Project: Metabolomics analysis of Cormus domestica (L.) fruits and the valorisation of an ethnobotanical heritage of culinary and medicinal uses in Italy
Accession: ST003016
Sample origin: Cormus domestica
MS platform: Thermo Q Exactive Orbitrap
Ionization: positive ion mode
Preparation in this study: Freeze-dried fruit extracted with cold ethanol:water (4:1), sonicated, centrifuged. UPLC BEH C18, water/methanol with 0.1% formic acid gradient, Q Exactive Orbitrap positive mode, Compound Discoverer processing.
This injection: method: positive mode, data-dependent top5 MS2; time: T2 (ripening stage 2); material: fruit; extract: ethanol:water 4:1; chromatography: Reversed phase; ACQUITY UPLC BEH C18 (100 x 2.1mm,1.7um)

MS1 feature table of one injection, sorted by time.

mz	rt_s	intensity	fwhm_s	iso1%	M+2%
584.4727	642	1.0e6	6	-	-
364.3423	642	8.9e5	5	-	-
151.0963	642	7.6e5	6	-	-
268.2634	643	5.6e6	5	-	-
290.2451	643	4.9e6	3	-	-
452.3940	643	1.6e6	6	-	-
149.0230	643	1.6e6	10	-	-
195.1224	643	6.9e5	6	-	-
313.3206	644	6.2e6	3	-	-
361.2348	644	5.5e6	6	-	-
247.2418	644	5.3e6	3	-	-
76.0640	644	4.7e6	3	-	-
70.5685	644	3.9e6	3	-	-
350.2533	644	3.8e6	4	-	-
382.2032	644	3.7e6	3	-	-
341.3530	644	3.5e6	4	-	-
394.1930	644	3.3e6	3	-	-
382.2792	644	3.3e6	4	-	-
440.2356	644	3.2e6	3	-	-
434.2186	644	3.1e6	3	-	-
484.3242	644	3.0e6	4	26	-
502.2068	644	2.5e6	3	-	-
384.2046	644	2.2e6	4	-	-
73.2394	644	2.2e6	2	-	-
381.2070	644	1.4e6	3	-	-
677.4797	644	1.3e6	6	-	-
114.0912	644	1.3e6	5	-	-
83.0854	644	1.1e6	2	-	-
391.3412	644	1.1e6	5	-	-
574.5354	644	9.8e5	4	-	-
121.1010	644	9.4e5	4	-	-
489.3913	644	7.8e5	5	-	-
721.5059	644	6.9e5	5	-	-
356.2794	645	3.1e6	3	-	-
589.4275	645	2.9e6	6	32	-
633.4539	645	1.8e6	6	35	-
383.2038	645	1.8e6	16	-	-
301.0748	645	8.0e5	12	-	-
449.3596	645	3.5e6	4	25	-
447.3439	645	3.0e6	3	-	-
203.0423	646	7.0e5	2	-	-
347.2555	647	1.6e6	7	-	-
145.0494	648	3.5e6	7	-	-
249.1847	648	6.5e6	3	-	-
483.3804	648	4.1e6	2	28	-
325.2111	648	2.7e6	3	-	-
384.3105	648	1.3e6	3	-	-
265.1796	648	1.1e6	4	-	-
135.0802	648	9.8e5	2	-	-
308.2946	649	5.7e6	2	23	-
325.2711	649	3.3e6	4	-	-
466.5342	649	1.8e6	3	-	-
141.9583	649	1.2e6	6	-	-
357.2995	649	1.1e6	5	-	-
509.3599	650	3.5e6	4	33	-
377.3024	650	1.1e6	3	-	-
361.2709	650	8.4e5	5	-	-
447.2693	650	6.9e5	5	-	-
408.3081	651	4.8e6	2	-	-
228.1956	651	2.5e6	2	-	-
162.9915	651	8.5e5	6	-	-
367.2816	652	1.5e6	5	-	-
104.1068	653	1.8e6	4	-	-
475.4119	653	1.1e6	4	-	-
296.2946	653	5.9e6	4	21	-
203.0487	653	2.1e6	13	-	-
406.3286	653	1.6e6	3	-	-
377.2115	653	9.9e5	6	-	-
145.0494	654	3.1e6	5	-	-
323.2554	654	2.0e6	3	-	-
305.2450	654	1.1e6	3	-	-
304.2997	655	3.4e6	6	-	-
149.0230	655	1.4e6	6	-	-
418.7830	655	9.0e5	6	-	-
141.9584	656	1.1e6	7	-	-
417.3699	656	1.7e6	2	-	-
203.0426	656	7.8e5	21	-	-
349.2710	657	1.6e6	3	-	-
408.3468	658	1.1e6	4	-	-
332.3308	658	1.0e6	8	-	-
475.3249	658	8.4e5	7	-	-
305.3030	658	7.5e5	6	-	-
429.2761	659	1.4e6	4	-	-
508.5811	660	1.6e6	3	-	-
337.2709	660	1.5e6	3	-	-
149.0071	661	7.4e5	5	-	-
181.0493	662	7.4e6	4	-	-
279.1589	662	5.6e6	4	13	-
475.2359	662	4.7e6	3	32	-
422.3262	662	2.7e6	2	-	-
499.2027	662	2.1e6	3	-	-
167.0338	662	2.1e6	2	-	-
121.0282	662	2.1e6	2	-	-
113.1322	662	1.6e6	3	-	-
593.3290	662	8.9e5	4	-	-
507.2625	663	1.3e6	3	-	-
549.2401	663	1.3e6	3	-	-
363.2871	663	1.0e6	5	-	-
71.0846	663	6.7e5	3	-	-
461.2846	663	7.3e6	3	-	-
